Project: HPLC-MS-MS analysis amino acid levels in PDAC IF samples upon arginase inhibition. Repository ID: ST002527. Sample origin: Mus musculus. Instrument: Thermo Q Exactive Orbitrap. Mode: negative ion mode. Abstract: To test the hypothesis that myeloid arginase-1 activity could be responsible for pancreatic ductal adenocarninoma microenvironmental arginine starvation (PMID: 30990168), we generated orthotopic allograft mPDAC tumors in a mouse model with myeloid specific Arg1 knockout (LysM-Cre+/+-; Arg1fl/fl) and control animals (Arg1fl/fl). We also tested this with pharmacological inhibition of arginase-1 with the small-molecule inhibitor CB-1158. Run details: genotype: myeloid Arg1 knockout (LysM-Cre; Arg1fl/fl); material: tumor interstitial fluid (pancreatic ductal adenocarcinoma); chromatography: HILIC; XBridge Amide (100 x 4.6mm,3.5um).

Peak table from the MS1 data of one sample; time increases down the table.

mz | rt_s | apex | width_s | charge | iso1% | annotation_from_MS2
402.1652 | 525 | 8.5e5 | 8 | - | - |
89.0248 | 527 | 4.3e7 | 7 | - | - |
74.0249 | 527 | 4.0e7 | 10 | 1 | 2 |
77.0287 | 527 | 2.7e6 | 7 | - | - |
132.0304 | 529 | 8.8e7 | 11 | 1 | 4 | C4H7NO4 [M-H]-
145.0619 | 529 | 6.5e7 | 13 | 1 | 5 |
137.0407 | 529 | 1.1e7 | 11 | - | - |
127.0514 | 529 | 9.1e6 | 13 | 1 | 3 |
160.0615 | 529 | 3.7e6 | 11 | 1 | 6 |
109.0407 | 529 | 1.1e6 | 13 | - | - |
214.0486 | 531 | 2.9e7 | 13 | 1 | 5 |
346.0561 | 531 | 6.3e6 | 13 | 1 | 10 |
133.0329 | 531 | 3.7e6 | 10 | 1 | 17 |
61.0180 | 531 | 1.7e6 | 7 | - | - |
88.0407 | 532 | 9.4e6 | 7 | - | - |
116.0717 | 532 | 2.9e6 | 24 | - | - | C5H10NO2-
77.0287 | 532 | 1.7e6 | 14 | - | - |
104.0353 | 534 | 1.0e7 | 6 | - | - |
112.0517 | 534 | 3.4e6 | 22 | 1 | 4 |
171.0065 | 535 | 6.1e6 | 10 | 1 | 3 |
168.9909 | 535 | 1.6e6 | 10 | - | - |
88.0407 | 537 | 7.5e6 | 14 | - | - |
96.9695 | 537 | 9.9e5 | 16 | - | - |
89.0247 | 538 | 4.7e7 | 22 | - | - |
179.1053 | 538 | 3.7e7 | 9 | 1 | 1 |
154.0623 | 538 | 2.5e7 | 7 | 1 | 6 | histidine, C6H9N3O2 [M-H]-
163.0735 | 538 | 2.3e7 | 7 | - | - |
136.0994 | 538 | 1.9e7 | 9 | - | - |
131.0463 | 538 | 1.1e7 | 10 | 1 | 4 |
108.0424 | 538 | 1.1e7 | 9 | - | - |
174.0885 | 538 | 5.1e6 | 9 | 1 | 5 |
131.0827 | 538 | 2.7e6 | 9 | 1 | 5 |
178.1020 | 538 | 1.0e6 | 9 | - | - |
162.0702 | 538 | 9.0e5 | 7 | - | - |
113.0357 | 538 | 8.1e5 | 10 | - | - |
277.0822 | 542 | 2.4e6 | 10 | - | - |
229.0118 | 542 | 1.9e6 | 20 | 1 | 6 |
202.0124 | 542 | 1.5e6 | 9 | 1 | 6 |
119.0170 | 542 | 1.4e6 | 9 | 1 | 4 |
179.0383 | 542 | 1.4e6 | 9 | 1 | 5 |
60.0171 | 544 | 3.4e6 | 32 | - | - |
341.1093 | 544 | 3.2e6 | 13 | 1 | 12 |
401.1305 | 544 | 3.1e6 | 13 | 1 | 14 |
161.0455 | 544 | 2.7e6 | 17 | 1 | 7 |
199.0014 | 544 | 1.9e6 | 14 | 1 | 5 |
323.0288 | 544 | 8.8e5 | 16 | 1 | 11 |
142.9753 | 552 | 7.6e6 | 17 | 1 | 3 |
450.9222 | 552 | 7.2e6 | 11 | 1 | 12 |
88.0406 | 552 | 4.9e6 | 17 | - | - |
132.9465 | 552 | 1.9e6 | 17 | 1 | 2 |
187.0015 | 552 | 1.7e6 | 19 | 1 | 6 |
156.9909 | 554 | 2.5e8 | 19 | 1 | 4 |
352.9452 | 554 | 1.7e7 | 11 | 1 | 8 |
254.9679 | 554 | 1.4e7 | 14 | 1 | 6 |
116.0717 | 554 | 2.3e6 | 69 | - | - | C5H10NO2-
60.0171 | 555 | 3.8e6 | 20 | - | - |
114.0561 | 555 | 1.9e6 | 16 | - | - |
141.0106 | 557 | 1.1e6 | 7 | - | - |
89.0247 | 558 | 2.1e7 | 20 | - | - |
434.9483 | 558 | 6.7e6 | 10 | 1 | 11 |
238.9939 | 560 | 1.7e7 | 14 | 1 | 6 |
336.9711 | 560 | 1.5e7 | 11 | 1 | 9 |
418.9743 | 561 | 1.1e7 | 11 | 1 | 10 |
141.0110 | 562 | 3.3e6 | 8 | - | - |
320.9972 | 564 | 3.0e7 | 20 | 1 | 8 |
239.0772 | 564 | 8.3e6 | 15 | 1 | 9 |
179.0562 | 564 | 6.2e6 | 14 | 1 | 6 |
140.6671 | 564 | 1.1e6 | 8 | - | - |
141.0081 | 564 | 1.1e6 | 35 | - | - |
141.0073 | 564 | 8.6e5 | 8 | - | - |
403.0005 | 565 | 2.1e7 | 24 | 1 | 10 |
118.9696 | 565 | 9.5e5 | 65 | - | - |
306.9814 | 565 | 9.5e5 | 20 | - | - |
127.0014 | 567 | 1.4e7 | 57 | - | - |
485.0032 | 567 | 1.0e7 | 24 | 1 | 13 |
171.0276 | 567 | 2.6e6 | 59 | 1 | 6 |
60.0171 | 568 | 3.2e6 | 6 | - | - |
141.0170 | 570 | 5.2e8 | 14 | - | - |
141.0113 | 572 | 4.2e6 | 32 | 1 | 4 |
141.0609 | 574 | 1.5e6 | 10 | - | - |
291.0074 | 575 | 2.7e6 | 43 | 1 | 9 |
209.0043 | 575 | 1.9e6 | 53 | - | - |
223.0200 | 577 | 8.4e7 | 53 | 1 | 6 |
305.0232 | 577 | 8.2e7 | 48 | 1 | 8 |
387.0265 | 577 | 4.9e7 | 45 | 1 | 11 |
469.0295 | 577 | 1.9e7 | 40 | 1 | 13 |
141.0227 | 577 | 4.3e6 | 59 | - | - |
143.0211 | 577 | 3.9e6 | 62 | - | - |
373.0109 | 577 | 1.6e6 | 35 | 1 | 10 |
141.0260 | 577 | 1.1e6 | 35 | - | - |
455.0139 | 577 | 8.8e5 | 38 | - | - |
89.0247 | 578 | 1.2e7 | 11 | - | - |
141.0216 | 578 | 2.3e6 | 63 | - | - |
140.6677 | 579 | 1.3e6 | 4 | - | - |
141.0170 | 581 | 5.6e8 | 18 | 1 | 4 |
60.0171 | 582 | 3.9e6 | 7 | 1 | 2 |
140.9714 | 583 | 1.5e6 | 27 | - | - |
140.9980 | 583 | 8.5e5 | 7 | - | - |
60.0171 | 586 | 3.7e6 | 10 | - | - |
89.0247 | 588 | 1.3e7 | 7 | - | - |
141.0630 | 588 | 1.4e6 | 7 | - | - |
140.9731 | 588 | 1.3e6 | 11 | - | - |
141.0351 | 589 | 1.1e6 | 13 | - | - |
141.1929 | 591 | 9.4e5 | 18 | - | - |
140.9982 | 591 | 9.0e5 | 29 | - | - |
116.9725 | 593 | 3.1e6 | 62 | - | - |
140.6678 | 593 | 1.1e6 | 7 | 3 | 31 |
141.0170 | 595 | 5.0e8 | 19 | - | - |
89.0247 | 595 | 1.3e7 | 7 | - | - |
60.0171 | 595 | 3.6e6 | 17 | - | - |
141.0616 | 597 | 1.3e6 | 11 | - | - |
141.3684 | 597 | 9.4e5 | 8 | - | - |
61.0180 | 603 | 1.9e6 | 10 | - | - |
178.9728 | 603 | 1.1e6 | 62 | - | - |
88.0406 | 606 | 1.6e6 | 11 | - | - |
140.9724 | 606 | 1.2e6 | 14 | - | - |
141.0636 | 607 | 8.8e5 | 6 | - | - |
60.0172 | 609 | 3.7e6 | 9 | - | - |
141.0118 | 610 | 3.6e6 | 23 | 1 | 4 |
140.9708 | 610 | 1.1e6 | 6 | - | - |
263.0124 | 610 | 9.7e5 | 41 | - | - |
345.0160 | 610 | 8.4e5 | 45 | 1 | 12 |
60.0171 | 612 | 3.8e6 | 6 | - | - |
140.0121 | 613 | 3.6e6 | 24 | - | - |
222.0149 | 613 | 1.6e6 | 37 | - | - |
141.0631 | 613 | 8.9e5 | 11 | - | - |
60.0171 | 619 | 3.7e6 | 9 | 1 | 1 |
119.0170 | 619 | 2.9e6 | 28 | 1 | 5 |
89.0247 | 620 | 1.5e7 | 9 | - | - |
61.0180 | 620 | 2.2e6 | 36 | - | - |
179.0382 | 622 | 3.5e6 | 10 | 1 | 5 |
221.0307 | 622 | 1.7e6 | 6 | - | - |
155.0018 | 623 | 2.1e6 | 19 | - | - |
61.9882 | 623 | 1.6e6 | 6 | - | - |
60.0171 | 626 | 3.3e6 | 20 | - | - |
195.0511 | 626 | 1.2e6 | 12 | 1 | 6 |
89.0247 | 627 | 1.9e7 | 6 | - | - |
140.0121 | 627 | 5.1e6 | 13 | - | - |
88.0407 | 627 | 1.9e6 | 12 | - | - |
116.0717 | 629 | 1.9e6 | 16 | - | - | C5H10NO2-
101.0243 | 629 | 1.7e6 | 181 | - | - |
61.9883 | 632 | 2.0e6 | 9 | - | - |
96.9695 | 633 | 3.1e6 | 23 | - | - |
89.0247 | 636 | 1.8e7 | 15 | - | - |
61.9883 | 638 | 1.7e6 | 4 | - | - |
96.9696 | 639 | 3.2e6 | 18 | - | - |
60.0171 | 640 | 2.4e6 | 6 | - | - |
89.0247 | 644 | 1.8e7 | 6 | - | - |
116.0717 | 645 | 1.8e6 | 19 | - | - | C5H10NO2-
65.0145 | 645 | 1.5e6 | 96 | - | - |
89.0247 | 647 | 1.8e7 | 6 | - | - |
61.0180 | 647 | 1.8e6 | 18 | - | - |
89.0247 | 650 | 1.8e7 | 4 | - | - |
133.0143 | 650 | 8.9e6 | 102 | 1 | 4 |
168.0432 | 650 | 1.6e6 | 55 | - | - |
242.0799 | 655 | 3.2e6 | 55 | - | - |
130.0874 | 655 | 2.5e6 | 72 | - | - |
88.0407 | 655 | 1.8e6 | 19 | - | - |
89.0247 | 658 | 1.8e7 | 4 | - | - |
96.9696 | 660 | 3.1e6 | 47 | - | - |
116.0717 | 660 | 1.7e6 | 10 | - | - | C5H10NO2-
60.0171 | 663 | 2.3e6 | 6 | - | - |
89.0247 | 667 | 1.8e7 | 35 | - | - |
61.9883 | 667 | 2.0e6 | 8 | - | - |
61.0180 | 667 | 1.8e6 | 21 | - | - |
60.0171 | 669 | 2.3e6 | 6 | - | - |
61.0181 | 683 | 1.6e6 | 6 | - | - |
60.0171 | 684 | 2.2e6 | 8 | - | - |
89.0247 | 690 | 1.8e7 | 15 | - | - |
98.9718 | 692 | 9.3e5 | 27 | - | - |
88.0407 | 699 | 1.6e6 | 9 | - | - |
89.0247 | 701 | 1.7e7 | 16 | - | - |
96.9696 | 701 | 2.5e6 | 15 | - | - |
61.0180 | 702 | 1.9e6 | 22 | - | - |
191.0198 | 704 | 1.5e6 | 140 | 1 | 6 |
89.0247 | 705 | 1.7e7 | 7 | - | - |
138.0935 | 710 | 5.2e7 | 31 | 1 | 0 |
137.0903 | 710 | 1.9e6 | 16 | - | - |
131.0827 | 710 | 1.5e6 | 16 | - | - |
116.0717 | 711 | 1.7e6 | 10 | - | - | C5H10NO2-
131.0827 | 715 | 1.3e6 | 18 | 1 | 5 |
60.0171 | 718 | 2.7e6 | 7 | 1 | 1 |
61.0180 | 718 | 1.9e6 | 31 | - | - |
130.0874 | 721 | 2.4e6 | 21 | - | - |
141.0170 | 723 | 8.5e6 | 12 | - | - |
96.9696 | 723 | 2.0e6 | 7 | 1 | 1 |
116.0717 | 723 | 1.7e6 | 16 | - | - | C5H10NO2-
88.0407 | 723 | 1.6e6 | 9 | - | - |
89.0247 | 724 | 1.8e7 | 18 | - | - |
145.0983 | 726 | 6.6e6 | 30 | 1 | 5 |
173.1045 | 726 | 1.9e6 | 31 | 1 | 6 |
153.1125 | 727 | 2.9e6 | 30 | - | - |
183.1127 | 727 | 2.2e6 | 33 | - | - |
96.9696 | 729 | 1.9e6 | 7 | - | - |
60.0171 | 733 | 2.5e6 | 9 | - | - |
88.0407 | 733 | 1.5e6 | 13 | - | - |
130.0874 | 736 | 2.3e6 | 71 | - | - |
96.9696 | 738 | 2.0e6 | 7 | - | - |
141.0170 | 742 | 8.2e6 | 65 | - | - |
61.0180 | 742 | 1.8e6 | 20 | - | - |
61.9883 | 744 | 2.1e6 | 8 | - | - |
88.0407 | 747 | 1.5e6 | 14 | - | - |
96.9696 | 748 | 2.0e6 | 11 | - | - |
89.0247 | 750 | 1.6e7 | 4 | - | - |
61.9883 | 753 | 1.9e6 | 11 | - | - |
89.0247 | 754 | 1.8e7 | 6 | - | - |
96.9696 | 756 | 2.0e6 | 15 | - | - |
88.0408 | 757 | 1.4e6 | 9 | - | - |
61.0180 | 763 | 1.7e6 | 6 | - | - |
61.9882 | 771 | 2.5e6 | 26 | - | - |
96.9696 | 773 | 1.9e6 | 14 | - | - |
88.0407 | 774 | 1.3e6 | 23 | - | - |
61.0180 | 780 | 1.7e6 | 57 | - | - |
65.0145 | 782 | 1.2e6 | 16 | - | - |
61.9882 | 783 | 2.8e6 | 6 | - | - |
89.0246 | 786 | 1.8e7 | 8 | - | - |
96.9696 | 788 | 2.0e6 | 11 | - | - |
89.0247 | 794 | 1.9e7 | 11 | - | - |
60.0171 | 794 | 2.4e6 | 34 | 1 | 2 |
61.0181 | 794 | 1.7e6 | 8 | - | - |
88.0407 | 794 | 1.3e6 | 25 | 1 | 4 |
96.9696 | 799 | 2.1e6 | 26 | - | - |
60.0171 | 800 | 2.2e6 | 8 | 1 | 2 |
61.9883 | 803 | 2.8e6 | 37 | - | - |
88.0406 | 809 | 1.1e6 | 17 | - | - |
121.0295 | 809 | 9.3e5 | 34 | - | - |
96.9696 | 819 | 1.9e6 | 14 | - | - |
61.0181 | 822 | 1.6e6 | 8 | - | - |
61.9882 | 823 | 2.8e6 | 28 | - | - |
61.9882 | 825 | 2.4e6 | 9 | - | - |
60.0171 | 832 | 2.2e6 | 23 | - | - |
89.0247 | 835 | 2.1e7 | 17 | 1 | 3 |
121.0295 | 837 | 9.8e5 | 17 | - | - |
89.0247 | 840 | 2.1e7 | 18 | - | - |
88.0407 | 843 | 9.5e5 | 8 | - | - |
60.0171 | 845 | 2.2e6 | 14 | - | - |
61.0180 | 845 | 1.6e6 | 18 | - | - |
121.0295 | 846 | 9.7e5 | 9 | - | - |
61.9882 | 848 | 2.4e6 | 12 | - | - |
116.0717 | 849 | 1.4e6 | 26 | - | - | C5H10NO2-
89.0247 | 852 | 2.2e7 | 18 | 1 | 3 |
88.0407 | 854 | 9.0e5 | 18 | - | - |
121.0295 | 859 | 9.8e5 | 28 | - | - |
103.0400 | 859 | 8.4e5 | 18 | - | - |
61.9883 | 860 | 2.6e6 | 8 | - | - |
96.9696 | 863 | 2.1e6 | 12 | - | - |
61.9883 | 868 | 3.2e6 | 6 | - | - |
89.0247 | 869 | 2.2e7 | 8 | 1 | 4 |
61.0180 | 869 | 1.7e6 | 11 | - | - |
61.9882 | 871 | 3.3e6 | 6 | - | - |
61.9883 | 874 | 3.2e6 | 8 | - | - |
89.0247 | 877 | 2.1e7 | 6 | - | - |
60.0171 | 880 | 2.3e6 | 34 | - | - |
61.0180 | 880 | 1.7e6 | 8 | - | - |
89.0246 | 881 | 2.2e7 | 14 | - | - |
103.0400 | 881 | 8.8e5 | 8 | - | - |
60.0171 | 884 | 2.2e6 | 8 | - | - |
96.9696 | 886 | 2.2e6 | 15 | - | - |
89.0246 | 888 | 2.2e7 | 8 | 1 | 3 |
89.0247 | 892 | 2.3e7 | 11 | 1 | 3 |
103.0400 | 892 | 8.9e5 | 11 | - | - |
